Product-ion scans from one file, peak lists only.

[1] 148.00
dominant, >40% at m/z 98.0000.
intermediate, 10-40% at m/z 69.0000.
